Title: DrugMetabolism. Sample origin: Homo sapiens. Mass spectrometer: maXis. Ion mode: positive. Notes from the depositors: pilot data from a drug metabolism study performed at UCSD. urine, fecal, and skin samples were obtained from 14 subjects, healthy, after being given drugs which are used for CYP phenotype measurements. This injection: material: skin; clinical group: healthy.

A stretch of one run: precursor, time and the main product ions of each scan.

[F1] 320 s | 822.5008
822.4999 (100), 365.1403 (22), 819.5198 (13), 819.5580 (13), 311.2975 (12), 481.2758 (11), 820.4768 (11), 820.5331 (11), 137.0493 (7), 818.5605 (7), 771.8211 (6), 483.3800 (6), 479.2596 (5), 649.4655 (5), 792.0015 (5), 166.1099 (5), 277.2193 (5), 133.0863 (5)

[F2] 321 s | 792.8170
792.8177 (100), 791.1655 (29), 789.5236 (17), 311.2914 (16), 337.1032 (16), 790.5109 (12), 481.2851 (10), 601.3112 (8), 217.1102 (7), 338.1012 (6), 365.1361 (6), 483.3793 (5), 353.1909 (5), 785.4927 (5), 479.3488 (5), 713.5633 (5), 623.4363 (4), 235.7980 (4)

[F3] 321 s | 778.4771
778.4717 (100), 776.4863 (15), 311.2963 (13), 776.8193 (13), 463.3225 (10), 166.0847 (7), 775.5512 (5), 774.5068 (5), 312.2988 (4), 133.0846 (4), 776.5755 (4), 177.1129 (4), 283.2645 (4), 604.9278 (4), 775.9742 (4), 280.1459 (4), 466.3564 (4), 337.1036 (4)

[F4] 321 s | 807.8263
807.8232 (100), 804.5139 (54), 805.0062 (37), 805.5346 (30), 311.3059 (14), 803.4913 (12), 806.1736 (10), 166.0863 (8), 805.6025 (8), 748.8120 (8), 451.2256 (7), 463.3280 (7), 805.8450 (7), 279.8159 (6), 356.6854 (6), 805.4146 (6), 169.1154 (6), 503.3022 (6)

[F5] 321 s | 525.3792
525.3775 (100), 522.5976 (80), 523.6005 (66), 523.3557 (35), 199.1243 (16), 523.3989 (14), 227.1192 (13), 195.0100 (11), 337.2703 (10), 435.3042 (10), 523.2990 (10), 190.0306 (9), 518.8295 (9), 276.1600 (9), 87.0440 (9), 89.0640 (9), 509.4082 (9), 117.0933 (9)

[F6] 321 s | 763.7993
763.7988 (100), 311.2947 (18), 761.8104 (15), 762.1537 (11), 760.4833 (10), 761.5115 (6), 177.1114 (4), 108.0844 (3), 312.2940 (3), 757.4669 (2), 133.0836 (2), 311.3343 (2), 337.1040 (2), 89.0588 (2), 749.4493 (2), 365.1426 (2), 210.1204 (2), 728.5240 (2)

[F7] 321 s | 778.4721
778.4737 (100), 776.8237 (15), 311.2982 (14), 776.4960 (12), 775.5265 (9), 775.4577 (8), 89.0577 (6), 337.1006 (6), 210.1196 (6), 774.4927 (5), 435.2061 (5), 763.5013 (5), 365.1430 (4), 763.8028 (4), 775.6372 (4), 447.2923 (3), 177.1120 (3), 232.1240 (3)

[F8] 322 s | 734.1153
734.1129 (100), 311.2920 (13), 732.4662 (9), 731.4734 (7), 177.1093 (5), 312.2976 (5), 343.2478 (4), 727.4324 (4), 221.1363 (3), 731.5499 (2), 553.4243 (2), 730.5146 (2), 719.4463 (2), 728.8325 (2), 353.2491 (2), 339.1705 (2), 687.4887 (2), 313.2971 (2)

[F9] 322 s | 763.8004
763.7965 (100), 760.4897 (75), 760.9897 (50), 761.4877 (41), 762.1437 (24), 311.2938 (19), 761.8120 (13), 144.0764 (9), 337.1026 (9), 443.3358 (7), 761.3900 (7), 761.9970 (7), 719.4322 (6), 446.2345 (6), 760.6674 (6), 760.5745 (5), 199.0988 (5), 759.9677 (5)

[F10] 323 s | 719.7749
719.7733 (100), 311.2951 (18), 717.5220 (7), 718.1215 (7), 717.4572 (7), 717.7811 (6), 133.0833 (6), 177.1105 (6), 144.0761 (4), 89.0557 (4), 232.1263 (4), 312.2931 (3), 716.4663 (3), 409.2748 (3), 102.0681 (2), 377.2029 (2), 557.1946 (2), 660.5977 (2)

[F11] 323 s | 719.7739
719.7736 (100), 718.1243 (18), 311.2959 (15), 717.7840 (9), 716.4585 (6), 717.4678 (6), 716.9607 (5), 133.0806 (4), 312.2998 (3), 712.4681 (2), 144.0706 (2), 221.1369 (2), 89.0576 (2), 313.2973 (2), 712.7769 (1), 177.1080 (1), 81.0650 (1), 353.2178 (1)

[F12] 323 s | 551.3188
551.3203 (100), 549.3071 (9), 495.2549 (4), 449.2503 (3), 477.2461 (3), 549.3757 (2), 231.0834 (2), 531.3990 (2), 367.1311 (1), 90.0501 (1), 413.3427 (1), 479.2422 (1), 243.2079 (1), 232.1285 (1), 285.0170 (1), 199.1238 (1), 221.1403 (1), 313.1527 (1)
